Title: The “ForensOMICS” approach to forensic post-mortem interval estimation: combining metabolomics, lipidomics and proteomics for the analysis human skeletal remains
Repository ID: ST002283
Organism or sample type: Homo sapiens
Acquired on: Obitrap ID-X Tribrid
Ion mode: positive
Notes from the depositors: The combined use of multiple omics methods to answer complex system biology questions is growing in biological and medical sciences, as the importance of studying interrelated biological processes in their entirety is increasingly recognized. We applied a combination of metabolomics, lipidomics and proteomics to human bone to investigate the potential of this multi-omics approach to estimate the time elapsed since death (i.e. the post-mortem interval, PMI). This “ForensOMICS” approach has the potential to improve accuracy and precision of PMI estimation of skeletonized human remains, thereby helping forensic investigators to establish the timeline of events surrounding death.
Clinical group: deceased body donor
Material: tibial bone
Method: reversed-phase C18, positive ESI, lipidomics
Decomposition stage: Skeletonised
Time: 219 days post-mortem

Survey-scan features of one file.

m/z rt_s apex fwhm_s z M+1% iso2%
963.740 145 2.2e5 7 - - -
423.375 145 2.0e5 7 - - -
380.334 146 8.7e5 5 1 30 -
411.339 146 6.0e5 7 1 35 -
543.432 146 2.4e5 7 1 45 -
524.376 147 9.3e5 7 3 80 -
962.737 147 3.9e5 6 - - -
487.362 147 2.3e5 27 - - -
372.349 148 5.4e5 5 - - -
609.272 148 3.4e5 4 1 47 -
411.375 148 3.0e5 5 - - -
352.322 148 2.5e5 6 - - -
402.360 148 2.4e5 4 - - -
483.432 148 2.0e5 6 1 45 -
1020.779 148 1.8e5 8 - - -
406.349 148 5.9e5 6 - - -
509.701 148 5.2e5 7 3 94 -
371.344 148 3.3e5 7 - - -
490.388 148 3.3e5 10 - - -
358.312 148 2.5e5 4 - - -
389.391 148 1.9e5 5 - - -
540.386 148 1.8e5 8 - - -
415.370 149 2.2e5 5 - - -
519.407 149 2.6e5 7 2 68 -
504.391 149 2.0e5 6 - - -
360.364 151 2.2e5 6 - - -
437.391 151 2.4e5 8 - - -
854.577 151 1.8e5 7 2 91 -
548.428 152 2.8e5 6 - - -
710.159 152 2.1e5 9 3 180 -
520.401 152 1.9e5 6 - - -
536.406 152 1.9e5 6 - - -
399.339 152 7.1e5 5 1 35 -
471.396 152 2.9e5 5 - - -
810.551 152 2.4e5 6 2 120 -
832.564 152 2.1e5 9 1 44 -
504.370 153 8.6e5 7 1 28 -
466.412 153 7.8e5 5 - - -
436.365 153 5.1e5 2 - - -
554.464 153 5.0e5 3 - - -
422.350 153 4.2e5 4 - - -
585.443 153 3.5e5 9 - - -
380.297 153 3.4e5 4 - - -
594.948 153 3.2e5 7 - - -
384.328 153 3.1e5 4 - - -
744.585 153 3.0e5 8 - - -
461.328 153 2.9e5 6 - - -
485.412 153 2.5e5 4 - - -
627.103 153 2.4e5 6 - - -
529.417 153 2.3e5 6 - - -
444.334 153 2.0e5 11 - - -
391.344 153 2.0e5 14 - - -
708.491 153 1.9e5 8 - - -
470.854 153 1.9e5 10 - - -
448.365 153 4.5e5 5 - - -
506.385 153 3.1e5 3 - - -
409.359 153 2.7e5 3 1 38 -
420.334 154 4.1e5 4 - - -
514.425 154 3.7e5 6 - - -
681.143 154 2.7e5 13 - - -
441.386 154 2.3e5 8 - - -
695.818 154 2.2e5 6 - - -
481.294 154 2.1e5 8 - - -
577.448 154 1.9e5 6 - - -
453.385 156 1.9e5 16 - - -
1184.847 156 1.0e6 9 1 53 27
834.617 156 9.7e5 3 1 30 -
1168.852 156 9.1e5 2 1 58 -
1124.826 156 8.7e5 2 1 50 -
1080.800 156 8.1e5 2 1 60 -
948.721 156 7.5e5 2 1 67 -
992.748 156 7.4e5 2 1 55 -
510.438 156 7.2e5 2 - - -
716.554 156 7.1e5 3 - - -
359.344 156 7.0e5 6 1 26 -
536.372 156 7.0e5 5 1 28 -
672.527 156 7.0e5 4 - - -
628.501 156 6.7e5 2 - - -
425.354 156 6.2e5 6 1 22 -
920.689 156 6.2e5 2 - - -
747.569 156 5.9e5 8 - - -
665.798 156 5.9e5 7 3 86 -
621.420 156 5.8e5 2 - - -
989.680 156 5.3e5 3 2 97 -
1037.778 156 5.1e5 2 - - -
1010.077 156 5.1e5 4 2 115 -
629.470 156 5.1e5 2 - - -
680.476 156 5.0e5 4 3 130 -
554.464 156 5.0e5 2 - - -
760.580 156 5.0e5 2 1 38 -
816.642 156 4.9e5 6 - - -
761.548 156 4.9e5 2 - - -
793.067 156 4.2e5 6 - - -
967.667 156 4.1e5 6 2 144 -
453.422 156 4.1e5 7 - - -
457.381 156 3.9e5 5 - - -
866.100 156 3.9e5 3 - - -
538.152 156 3.8e5 5 1 38 -
728.590 156 3.7e5 2 - - -
619.439 156 3.7e5 2 - - -
1018.588 156 3.6e5 9 2 85 -
575.415 156 3.6e5 5 - - -
598.491 156 3.4e5 13 - - -
459.349 156 3.4e5 4 - - -
700.559 156 3.2e5 5 - - -
642.516 156 3.1e5 7 - - -
605.425 156 3.1e5 6 - - -
559.485 156 3.1e5 27 - - -
910.126 156 3.0e5 5 - - -
427.322 156 3.0e5 9 - - -
535.485 156 2.9e5 15 - - -
777.579 156 2.9e5 4 - - -
495.433 156 2.9e5 6 - - -
531.389 156 2.8e5 7 - - -
804.606 156 2.8e5 9 - - -
533.469 156 2.7e5 8 - - -
1033.706 156 2.7e5 2 2 178 -
704.544 156 2.6e5 26 - - -
1053.771 156 2.5e5 7 - - -
695.149 156 2.5e5 6 3 93 -
848.632 156 2.5e5 7 - - -
1011.692 156 2.5e5 5 2 159 -
522.417 156 2.4e5 5 - - -
612.506 156 2.3e5 7 - - -
718.528 156 2.3e5 10 - - -
356.317 156 2.2e5 9 - - -
595.488 156 2.1e5 2 - - -
674.001 156 2.1e5 5 - - -
355.071 156 2.1e5 5 - - -
365.270 156 1.9e5 3 - - -
514.377 156 1.9e5 6 - - -
745.587 156 1.8e5 12 - - -
651.458 157 5.8e5 11 - - -
537.151 157 5.4e5 5 - - -
519.140 157 3.2e5 4 1 44 -
766.526 157 2.4e5 7 2 73 -
606.470 157 2.1e5 4 - - -
593.277 157 3.3e5 6 1 38 -
651.123 159 6.3e5 10 1 26 -
385.360 159 4.6e5 8 1 30 -
637.116 159 4.3e5 7 - - -
508.438 159 3.6e5 9 - - -
744.512 159 2.2e5 10 - - -
577.496 159 2.1e5 12 - - -
518.370 160 8.7e5 6 - - -
651.792 160 3.3e5 9 - - -
636.782 160 7.5e5 7 - - -
479.438 160 6.8e5 6 - - -
946.155 160 5.8e5 6 2 61 -
447.349 160 3.1e5 6 - - -
517.417 160 2.7e5 6 - - -
627.104 160 2.2e5 3 - - -
523.326 160 2.1e5 4 - - -
491.459 160 2.0e5 9 - - -
445.369 161 3.6e5 6 - - -
485.361 161 2.8e5 7 - - -
397.359 161 2.8e5 6 - - -
480.442 162 2.7e5 7 - - -
598.421 162 2.1e5 8 - - -
395.358 162 2.1e5 9 - - -
621.772 162 1.0e6 7 3 117 -
923.640 162 8.2e5 7 2 135 -
636.447 162 7.6e5 7 - - -
519.376 162 4.3e5 9 - - -
361.359 162 2.4e5 7 - - -
419.438 162 2.3e5 7 - - -
484.381 162 2.3e5 3 - - -
525.045 162 1.9e5 7 - - -
584.475 163 1.0e6 6 - - -
378.360 163 9.5e5 9 1 21 -
945.653 163 8.2e5 6 - - -
515.438 163 6.3e5 3 1 51 -
429.338 163 6.3e5 4 - - -
564.500 163 5.7e5 9 1 55 -
550.504 163 5.3e5 7 - - -
364.344 163 4.5e5 6 - - -
772.616 163 4.3e5 20 - - -
547.485 163 4.1e5 8 - - -
554.464 163 3.7e5 7 1 35 -
717.523 163 3.6e5 6 - - -
791.595 163 3.6e5 11 - - -
591.511 163 3.2e5 12 1 45 -
568.481 163 3.1e5 3 - - -
513.443 163 3.1e5 6 - - -
664.513 163 3.1e5 3 - - -
510.402 163 3.0e5 6 - - -
656.532 163 2.9e5 3 - - -
642.113 163 2.9e5 3 - - -
375.375 163 2.8e5 6 - - -
381.349 163 2.8e5 5 - - -
864.626 163 2.8e5 4 - - -
446.365 163 2.6e5 3 - - -
543.432 163 2.5e5 4 - - -
700.485 163 2.4e5 4 - - -
629.504 163 2.4e5 13 - - -
640.538 163 2.2e5 6 - - -
817.646 163 2.1e5 17 - - -
835.622 163 2.0e5 3 - - -
801.064 163 2.0e5 4 - - -
511.442 163 1.9e5 16 - - -
674.503 163 1.9e5 10 - - -
583.746 163 1.9e5 8 - - -
517.474 164 9.0e5 7 - - -
989.070 164 4.2e5 7 2 121 -
411.327 164 2.9e5 4 1 44 -
536.906 164 1.9e5 8 - - -
483.432 164 2.4e5 6 - - -
549.500 165 1.0e6 16 - - -
365.354 165 4.2e5 4 - - -
545.447 165 3.0e5 6 1 33 -
799.529 165 2.3e5 4 - - -
413.354 165 2.4e5 6 - - -
422.437 165 2.1e5 8 - - -
423.375 165 2.0e5 5 - - -
459.396 165 1.8e5 4 - - -
524.374 166 5.0e5 6 - - -
859.106 166 3.5e5 13 - - -
1114.651 166 2.0e5 5 1 71 -
467.437 166 9.6e5 8 1 40 -
1009.745 166 6.9e5 5 1 44 -
541.452 166 4.3e5 7 1 34 -
518.478 166 3.2e5 8 - - -
668.533 166 2.6e5 4 1 54 -
445.453 166 2.5e5 10 - - -
544.493 167 2.9e5 12 - - -
409.369 167 2.9e5 7 - - -
533.281 167 2.2e5 4 - - -
564.073 168 3.5e5 12 - - -
408.367 168 8.4e5 10 - - -
549.397 169 1.9e5 8 3 81 -
1008.742 171 1.0e6 8 - - -
543.490 171 9.9e5 10 - - -
575.516 171 9.5e5 6 - - -
429.338 171 8.8e5 6 1 33 -
493.453 171 8.7e5 5 1 43 -
481.453 171 7.8e5 3 1 30 -
703.542 171 7.7e5 6 - - -
1080.800 171 7.2e5 3 - - -
948.721 171 6.9e5 5 1 66 -
1036.773 171 6.7e5 3 - - -
878.643 171 4.6e5 5 - - -
902.630 171 4.4e5 2 - - -
411.328 171 3.4e5 5 - - -
363.375 171 3.3e5 6 - - -
374.380 171 2.8e5 4 - - -
511.463 171 2.7e5 5 - - -
827.590 171 2.6e5 3 2 101 -
612.506 171 2.5e5 7 - - -
968.065 171 2.4e5 6 - - -
627.438 171 2.4e5 3 - - -
849.600 171 2.1e5 3 - - -
573.500 171 2.1e5 22 - - -
510.438 171 8.9e5 5 1 26 -
386.344 171 7.2e5 4 - - -
624.457 171 7.2e5 6 - - -
805.575 171 6.2e5 6 2 58 -
816.642 171 5.8e5 6 - - -
469.864 171 5.6e5 6 - - -
448.453 171 4.6e5 12 - - -
552.500 171 4.4e5 7 1 39 -
694.549 171 4.4e5 8 - - -
993.751 171 4.4e5 4 - - -
554.464 171 4.3e5 5 - - -
430.391 171 3.9e5 4 - - -
888.032 171 3.4e5 8 - - -
598.490 171 3.2e5 7 - - -
924.642 171 3.0e5 5 - - -
642.515 171 2.9e5 5 - - -
483.880 171 2.9e5 8 - - -
708.491 171 2.8e5 5 - - -
784.570 171 2.7e5 3 - - -
881.117 171 2.6e5 3 - - -
646.502 171 2.5e5 6 - - -
710.496 171 2.4e5 6 - - -
670.547 171 2.2e5 6 - - -
642.114 171 2.1e5 9 - - -
544.521 171 2.1e5 6 - - -
909.623 171 2.0e5 3 - - -
540.449 173 1.0e6 6 - - -
505.475 173 9.0e5 5 1 39 33
400.380 173 8.8e5 5 1 21 -
531.490 173 7.6e5 23 - - -
761.550 173 7.1e5 4 1 28 -
822.074 173 6.2e5 7 - - -
439.406 173 6.1e5 4 1 32 -
783.564 173 5.8e5 4 2 98 -
733.553 173 4.9e5 4 - - -
728.590 173 4.3e5 6 - - -
793.567 173 3.7e5 7 - - -
572.465 173 3.3e5 3 - - -
488.361 173 3.2e5 3 - - -
695.552 173 3.2e5 5 - - -
690.998 173 3.1e5 6 - - -
568.480 173 3.1e5 6 - - -
354.375 173 3.1e5 6 - - -
624.959 173 3.1e5 6 - - -
968.567 173 3.1e5 8 - - -
673.530 173 3.0e5 6 - - -
467.416 173 2.8e5 6 - - -
1151.261 173 2.8e5 5 2 135 -
464.375 173 2.7e5 6 - - -
385.344 173 2.5e5 3 - - -
420.364 173 2.5e5 6 - - -
476.411 173 2.5e5 4 - - -
459.469 173 2.4e5 10 - - -
568.444 173 2.3e5 3 - - -
846.581 173 1.9e5 5 2 90 -
762.053 174 3.2e5 6 2 62 -
453.400 174 2.4e5 12 - - -
492.365 174 2.0e5 17 2 98 -
417.422 174 2.0e5 4 - - -
463.344 174 2.0e5 8 - - -
580.431 174 4.7e5 4 - - -
887.531 174 4.0e5 5 1 58 -
433.453 174 3.6e5 6 - - -
504.704 174 3.4e5 7 - - -
598.088 174 3.0e5 3 - - -
448.339 174 2.8e5 6 - - -
389.391 174 2.7e5 6 - - -
539.720 174 2.5e5 9 - - -
369.386 174 2.3e5 5 - - -
649.492 174 2.3e5 12 - - -
514.377 174 2.3e5 6 - - -
651.792 174 2.0e5 9 - - -
460.849 174 2.0e5 6 - - -
490.446 174 1.8e5 6 - - -
534.722 175 3.3e5 7 - - -
489.443 176 4.7e5 7 - - -
504.369 176 4.1e5 6 - - -
740.040 176 3.9e5 7 2 46 -
427.370 178 5.4e5 6 1 31 -
504.407 178 4.8e5 6 1 29 -
739.538 178 4.0e5 6 1 45 -
717.524 179 6.4e5 5 2 50 -
476.375 179 2.1e5 5 - - -
447.469 179 2.7e5 5 - - -
569.506 179 2.5e5 8 - - -
469.417 179 1.9e5 8 - - -
746.528 180 2.7e5 13 - - -
371.103 181 8.5e5 5 1 39 15
387.375 181 7.9e5 6 1 28 -
578.516 181 4.1e5 13 1 48 -
576.520 181 3.7e5 8 - - -
485.412 181 3.4e5 8 - - -
532.493 181 3.2e5 10 - - -
518.478 181 2.5e5 8 - - -
405.422 181 2.1e5 7 - - -
582.567 181 1.9e5 4 - - -
611.170 181 2.5e5 5 - - -
802.554 181 2.2e5 3 - - -
695.512 182 5.6e5 8 2 79 -
581.563 182 3.8e5 6 - - -
569.071 182 2.3e5 8 - - -
729.594 183 2.1e5 5 - - -
757.037 183 2.0e5 18 - - -
384.298 183 1.8e5 60 - - -
683.974 183 1.8e5 3 - - -
1024.092 183 1.9e5 8 2 137 -
476.411 184 2.6e5 7 - - -
673.498 185 1.0e6 5 2 40 -
651.486 185 6.7e5 6 - - -
450.469 185 4.7e5 13 1 32 -
363.375 185 4.4e5 6 - - -
702.502 185 3.8e5 7 - - -
477.443 185 3.1e5 6 - - -
598.491 185 3.1e5 11 - - -
524.454 185 3.0e5 17 - - -
639.476 185 2.9e5 7 - - -
1131.676 185 2.5e5 6 - - -
968.169 185 2.3e5 13 - - -
804.607 185 2.2e5 9 - - -
436.453 185 2.0e5 7 - - -
449.375 185 1.9e5 3 - - -
717.557 185 1.9e5 22 - - -
686.542 185 1.9e5 7 - - -
462.396 185 4.6e5 6 1 42 -
539.385 185 4.2e5 6 - - -
656.456 185 2.1e5 7 - - -
506.422 185 1.9e5 6 - - -
539.720 185 1.9e5 11 - - -
805.576 187 1.9e5 4 - - -
860.668 187 8.4e5 6 - - -
658.476 187 7.8e5 3 - - -
629.471 187 7.5e5 7 2 60 -
505.475 187 7.0e5 5 1 41 -
689.526 187 6.7e5 10 - - -
481.453 187 6.2e5 4 1 29 -
592.421 187 5.9e5 8 - - -
563.516 187 5.5e5 7 - - -
557.505 187 5.5e5 5 1 30 -
651.988 187 5.2e5 7 2 57 -
844.086 187 4.9e5 19 - - -
353.390 187 4.5e5 6 - - -
865.598 187 4.4e5 6 - - -
887.612 187 3.9e5 3 2 61 -
589.532 187 3.6e5 15 - - -
674.502 187 3.2e5 3 - - -
909.626 187 3.1e5 3 2 76 -
392.375 187 3.1e5 8 - - -
864.627 187 3.0e5 8 - - -
